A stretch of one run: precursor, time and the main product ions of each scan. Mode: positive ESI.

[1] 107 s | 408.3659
57.0718 <1>
59.0632 <4>
71.0858 <1>
88.1079 <1>
88.1148 <2>
89.1131 <1>
133.0854 <4>
149.0231 <17>
167.0257 <3>
195.1211 <9>
227.2000 <1>
279.1625 <3>
356.9372 <2>
363.3061 <5>
363.3287 <2>
373.2855 <1>
373.3141 <2>
390.2288 <2>
390.3097 <1>
391.1843 <1>
391.2137 <1>
391.2374 <1>
391.2851 <15>
391.3427 <13>
408.3622 <100>

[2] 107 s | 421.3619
59.0645 <19>
88.1150 <2>
113.0048 <4>
146.9809 <2>
154.9332 <2>
169.0216 <18>
256.9378 <1>
256.9955 <2>
257.0016 <13>
275.0152 <3>
298.0005 <1>
300.9896 <4>
305.1314 <4>
321.1444 <2>
326.0240 <2>
338.1674 <3>
338.2115 <1>
361.0924 <3>
361.1435 <1>
361.1902 <7>
361.2052 <3>
362.2185 <5>
386.3450 <6>
404.3255 <2>
421.3633 <100>

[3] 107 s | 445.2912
59.0634 <7>
67.0581 <1>
88.1127 <2>
109.0408 <2>
123.1100 <1>
131.0250 <1>
132.1405 <1>
155.0044 <2>
161.0985 <2>
175.0975 <1>
177.0414 <1>
225.0692 <6>
226.1306 <1>
239.0519 <2>
239.0622 <3>
265.2003 <2>
287.1888 <3>
325.2256 <1>
325.2549 <2>
362.2266 <2>
385.2738 <5>
385.2946 <3>
409.3595 <4>
428.3784 <3>
445.2916 <100>

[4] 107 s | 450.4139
59.0645 <2>
81.0700 <2>
88.0836 <2>
88.1130 <70>
97.0803 <4>
109.1030 <2>
125.1108 <2>
131.0872 <3>
132.1315 <1>
147.0737 <2>
163.1438 <2>
228.1938 <3>
229.2054 <3>
244.9978 <3>
245.1878 <6>
321.0268 <6>
349.1720 <2>
367.1996 <2>
377.0901 <13>
383.0618 <2>
391.2360 <2>
433.1542 <64>
433.1850 <2>
433.2079 <7>
433.2646 <3>
433.2895 <11>
433.3202 <3>
450.4139 <100>

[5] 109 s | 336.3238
57.0739 <1>
59.0634 <2>
67.0566 <2>
69.0724 <2>
81.0729 <3>
83.0869 <2>
89.0611 <13>
91.0551 <1>
95.0874 <4>
97.1031 <2>
107.0839 <1>
109.1026 <2>
119.0842 <1>
121.1024 <2>
123.1162 <2>
133.0860 <5>
135.1161 <1>
147.1151 <2>
149.1332 <1>
151.0962 <62>
161.1304 <2>
169.1614 <2>
175.1467 <2>
189.1625 <1>
221.2237 <1>
240.2339 <2>
254.2483 <1>
301.2891 <12>
319.2927 <60>
336.3234 <100>

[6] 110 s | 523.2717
59.0628 <23>
104.1079 <1>
124.9989 <1>
184.0721 <6>
185.0756 <2>
443.3091 <2>
467.1974 <1>
505.3520 <3>
521.6782 <1>
523.2702 <100>

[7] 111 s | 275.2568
59.0640 <2>
59.0711 <5>
71.9438 <8>
88.1179 <36>
89.0601 <6>
98.9730 <24>
107.0763 <36>
113.9511 <65>
124.0839 <7>
131.9607 <11>
132.1351 <11>
154.9749 <100>
163.1080 <38>
208.0055 <37>
214.9984 <9>
215.0657 <14>
215.0957 <23>
216.1392 <14>
219.1741 <19>
240.0911 <15>
256.9598 <60>
256.9751 <15>
258.0741 <20>
258.1433 <15>
266.1498 <21>

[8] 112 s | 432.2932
107.0863 <3>
119.0854 <43>
135.0800 <16>
147.0654 <3>
175.1478 <3>
193.1594 <2>
211.1676 <3>
228.1936 <14>
244.1908 <3>
281.1379 <8>
295.1212 <3>
397.1969 <2>
415.2106 <100>

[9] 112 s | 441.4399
59.0666 <7>
59.0804 <2>
88.0787 <7>
88.1136 <100>
133.1306 <2>
135.0731 <5>
136.0813 <3>
212.2343 <3>
264.1325 <2>
336.3263 <8>
336.3472 <3>
381.1382 <6>
383.3014 <9>
399.2321 <2>
424.3645 <6>
441.4404 <90>

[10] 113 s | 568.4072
104.1078 <3>
184.0728 <13>
492.3445 <8>
510.3549 <100>
568.4083 <14>

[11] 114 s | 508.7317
81.0715 <4>
104.1051 <3>
184.0678 <10>
308.2893 <8>
367.2765 <100>
367.2914 <74>
435.1587 <10>
435.1794 <10>
491.2968 <10>

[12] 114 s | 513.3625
104.1072 <3>
184.0721 <6>
185.0765 <5>
186.0768 <7>
393.1805 <2>
457.1505 <90>
495.3501 <9>
513.3632 <100>

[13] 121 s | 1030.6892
104.1077 <9>
441.2897 <2>
473.2601 <1>
482.4231 <3>
500.3928 <11>
503.2741 <1>
510.3542 <41>
521.3564 <4>
526.2097 <1>
528.1848 <2>
531.2692 <7>
532.3334 <37>
533.3481 <5>
541.2012 <8>
542.2285 <4>
542.3151 <1>
542.3434 <5>
548.2772 <1>
548.3060 <13>
553.2332 <1>
553.2500 <8>
553.2746 <1>
927.3673 <2>
968.3716 <4>
969.6655 <1>
994.6182 <4>
1010.1888 <1>
1013.5358 <5>
1013.5965 <3>
1019.6940 <22>
1019.7195 <25>
1027.1420 <4>
1027.3070 <3>
1030.6866 <100>

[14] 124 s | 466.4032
88.1158 <3>
89.0580 <1>
133.0833 <1>
133.0894 <2>
171.1418 <1>
172.1450 <1>
173.0164 <2>
175.0972 <1>
177.1107 <1>
195.0438 <3>
239.1483 <12>
259.0168 <2>
283.0443 <1>
283.1820 <1>
292.3063 <1>
294.3120 <1>
312.3091 <1>
337.0111 <5>
393.0816 <3>
406.1845 <2>
406.2409 <3>
421.3422 <6>
423.2827 <4>
448.3046 <3>
448.3141 <3>
449.1273 <1>
449.1606 <3>
449.3421 <1>
449.4055 <4>
466.4081 <100>

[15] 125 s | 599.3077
69.0467 <8>
111.0936 <6>
119.0859 <12>
133.0625 <3>
163.1113 <1>
219.1745 <9>
235.1494 <1>
243.0914 <1>
263.1258 <4>
307.1160 <4>
397.1970 <11>
411.1805 <3>
433.1837 <1>
470.2224 <4>
526.2935 <1>
531.2707 <54>
582.2583 <4>
599.3062 <100>

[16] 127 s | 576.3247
88.1135 <24>
119.0855 <18>
133.0640 <4>
235.1462 <1>
263.1273 <7>
307.1158 <2>
397.1988 <8>
411.1810 <4>
433.1508 <1>
531.2711 <49>
576.3238 <100>

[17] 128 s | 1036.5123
119.0851 <3>
307.1166 <2>
397.1983 <6>
411.1780 <3>
531.2721 <100>
547.2665 <3>
548.2968 <46>
1036.5032 <42>

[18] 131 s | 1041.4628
510.3504 <24>
511.3559 <14>
553.2526 <100>
921.5709 <4>
981.2357 <3>
1023.2660 <3>
1041.4589 <82>

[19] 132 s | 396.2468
209.1178 <3>
295.1936 <100>
313.2028 <4>
336.2193 <4>
355.2127 <15>
379.3328 <3>
396.2469 <14>

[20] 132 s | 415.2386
119.0855 <4>
295.1938 <100>
313.2037 <3>
355.2155 <24>

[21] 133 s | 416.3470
59.0634 <52>
119.0847 <2>
120.0839 <1>
295.1928 <15>
296.1976 <58>
314.2057 <2>
343.1300 <3>
355.2183 <3>
356.2188 <20>
356.2609 <3>
374.2349 <2>
399.1877 <2>
399.1985 <2>
399.2451 <4>
399.3265 <2>
416.3488 <100>

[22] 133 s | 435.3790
59.0630 <22>
80.9499 <1>
102.1270 <1>
103.0857 <1>
117.0134 <2>
165.0309 <2>
183.0396 <7>
196.1401 <1>
215.0903 <1>
228.9989 <17>
279.2170 <1>
295.1921 <2>
297.2460 <1>
320.3119 <2>
321.1355 <2>
323.0420 <1>
347.2919 <4>
353.2585 <2>
361.0984 <2>
375.1699 <3>
375.2137 <2>
375.3039 <1>
377.1871 <2>
377.1982 <9>
379.1059 <2>
393.2408 <2>
394.1943 <4>
399.3306 <6>
400.2562 <2>
400.3236 <4>
417.3349 <3>
418.1608 <2>
418.2240 <2>
418.2590 <2>
418.3381 <8>
435.3775 <100>

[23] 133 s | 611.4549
295.1941 <84>
313.2055 <3>
355.2153 <8>
395.3138 <4>
551.4318 <100>
553.2507 <3>
611.4539 <25>

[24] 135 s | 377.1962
59.0650 <1>
97.0667 <1>
98.9754 <1>
120.9679 <2>
135.1141 <1>
136.1185 <1>
195.1182 <2>
200.1682 <1>
202.1677 <1>
217.1529 <1>
256.9638 <15>
257.1056 <1>
295.1925 <21>
299.1930 <1>
304.8955 <2>
313.1963 <1>
316.9877 <1>
317.0196 <1>
317.1084 <1>
317.1854 <16>
319.2307 <1>
321.0286 <2>
336.2203 <2>
336.2365 <1>
342.2729 <1>
342.3114 <1>
359.1949 <1>
359.2625 <1>
360.2966 <2>
377.1977 <100>

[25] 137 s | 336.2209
69.0743 <3>
88.1130 <4>
95.0980 <4>
109.1029 <2>
139.0774 <2>
151.0926 <14>
192.0902 <6>
216.9466 <9>
253.1619 <6>
295.1928 <100>
301.1629 <7>
301.2865 <10>
319.1458 <5>
319.2693 <5>
319.2861 <31>
336.2252 <53>

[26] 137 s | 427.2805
59.0634 <2>
185.1252 <1>
307.1863 <2>
324.3245 <12>
341.1996 <1>
367.2264 <1>
410.2126 <1>
410.2680 <1>
410.3015 <1>
427.2825 <100>

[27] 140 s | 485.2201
57.0719 <2>
59.0645 <2>
102.1301 <1>
132.1350 <1>
132.1418 <1>
141.0696 <1>
147.0226 <1>
159.0867 <1>
213.1604 <2>
215.1473 <2>
223.0517 <14>
236.1456 <1>
239.2289 <2>
240.2298 <1>
241.2009 <1>
271.2003 <2>
271.2177 <1>
279.1120 <9>
297.1181 <6>
324.3280 <4>
327.2231 <4>
335.1782 <6>
361.0970 <3>
373.1046 <3>
425.0579 <2>
429.1564 <41>
468.3695 <5>
485.2201 <100>

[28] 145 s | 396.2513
88.1141 <2>
96.9986 <4>
118.1299 <1>
194.0963 <4>
208.1090 <1>
209.1175 <32>
224.0947 <1>
237.1483 <5>
238.1230 <12>
249.0953 <2>
254.1100 <1>
266.1535 <1>
282.1052 <2>
295.1955 <13>
309.1996 <1>
313.1945 <2>
336.1743 <1>
336.1871 <5>
336.2020 <2>
350.2444 <3>
355.2159 <2>
360.3304 <2>
361.2915 <1>
379.2982 <1>
379.3233 <4>
396.2496 <100>

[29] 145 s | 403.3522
59.0636 <1>
81.0726 <1>
88.1167 <2>
109.1007 <1>
111.0792 <1>
119.0883 <1>
121.1036 <1>
135.1183 <5>
163.1108 <3>
165.1243 <1>
170.1567 <1>
183.1368 <4>
199.1317 <3>
199.1551 <1>
200.1638 <8>
201.1949 <1>
216.1554 <4>
216.2184 <5>
228.1942 <1>
244.2154 <1>
245.2101 <3>
255.1629 <1>
289.2149 <1>
301.1680 <2>
313.2919 <1>
321.2136 <1>
342.9250 <2>
343.2115 <3>
362.2270 <2>
367.3271 <2>
368.2040 <1>
368.2772 <2>
385.2992 <6>
385.3335 <1>
386.2192 <1>
403.3514 <100>

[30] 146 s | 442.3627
59.0637 <31>
60.0758 <1>
85.0277 <1>
88.1127 <8>
89.1158 <1>
123.1129 <1>
256.2609 <1>
297.2812 <1>
321.2112 <3>
322.2118 <14>
327.2928 <3>
355.3511 <1>
382.2386 <6>
389.3529 <1>
407.2616 <6>
425.2806 <6>
425.3440 <1>
442.3647 <100>

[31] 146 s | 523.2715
59.0624 <12>
88.1112 <2>
88.1186 <1>
89.1151 <1>
235.1451 <2>
235.1563 <1>
327.2003 <3>
331.1465 <6>
379.1044 <1>
403.2104 <10>
436.1490 <1>
463.2278 <2>
506.2202 <3>
523.2714 <100>

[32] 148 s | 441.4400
59.0697 <3>
88.0748 <3>
88.1138 <36>
321.2089 <100>
354.3347 <10>
381.1639 <4>
381.2267 <19>
381.3091 <4>
381.3320 <2>
383.3052 <3>
441.4399 <59>

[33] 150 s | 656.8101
337.0227 <2>
393.0883 <2>
525.1789 <6>
526.1816 <4>
527.1856 <9>
581.2398 <30>
582.2446 <9>
583.2476 <37>
584.2520 <4>
637.3033 <86>
638.3095 <5>
639.3089 <100>
640.3110 <16>
648.2932 <4>
654.3286 <12>
656.8069 <36>

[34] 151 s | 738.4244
101.1090 <5>
102.0920 <9>
102.1289 <57>
525.1786 <4>
581.2404 <31>
637.3018 <100>
659.2880 <4>

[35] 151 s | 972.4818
525.1790 <2>
581.2401 <16>
637.3016 <100>
638.3104 <5>
654.3296 <42>
972.4767 <30>

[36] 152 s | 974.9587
525.1790 <2>
581.2372 <13>
637.3024 <100>
638.3041 <14>
639.3126 <8>
640.3130 <5>
654.3265 <23>
655.3336 <4>
656.3354 <2>
659.2850 <68>
660.2886 <3>
966.4377 <6>
974.9533 <86>

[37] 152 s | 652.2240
467.3845 <3>
523.1691 <4>
579.2178 <10>
635.2886 <100>
637.3151 <6>
644.3373 <11>

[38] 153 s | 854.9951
581.2423 <11>
637.3033 <100>
638.3074 <51>
654.3298 <68>
654.8356 <22>
655.3350 <32>
659.2934 <3>
735.2728 <11>
795.2977 <3>
854.9982 <11>

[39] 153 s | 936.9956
219.1741 <26>
220.1774 <2>
581.2438 <20>
583.3828 <70>
584.3866 <4>
637.3038 <100>
638.3086 <5>
654.3303 <42>
659.2941 <11>
877.3159 <7>
893.3363 <2>
919.5666 <2>
936.9979 <5>

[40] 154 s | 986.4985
581.2456 <16>
637.3031 <97>
638.2908 <3>
638.3165 <4>
639.3027 <2>
654.3284 <30>
656.3453 <4>
659.2870 <17>
660.2787 <12>
661.2797 <5>
661.3074 <3>
675.2681 <14>
676.2667 <15>
677.2780 <7>
682.3629 <100>
683.3652 <4>
945.5037 <2>
986.4944 <47>

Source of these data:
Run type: pooled QC
Title: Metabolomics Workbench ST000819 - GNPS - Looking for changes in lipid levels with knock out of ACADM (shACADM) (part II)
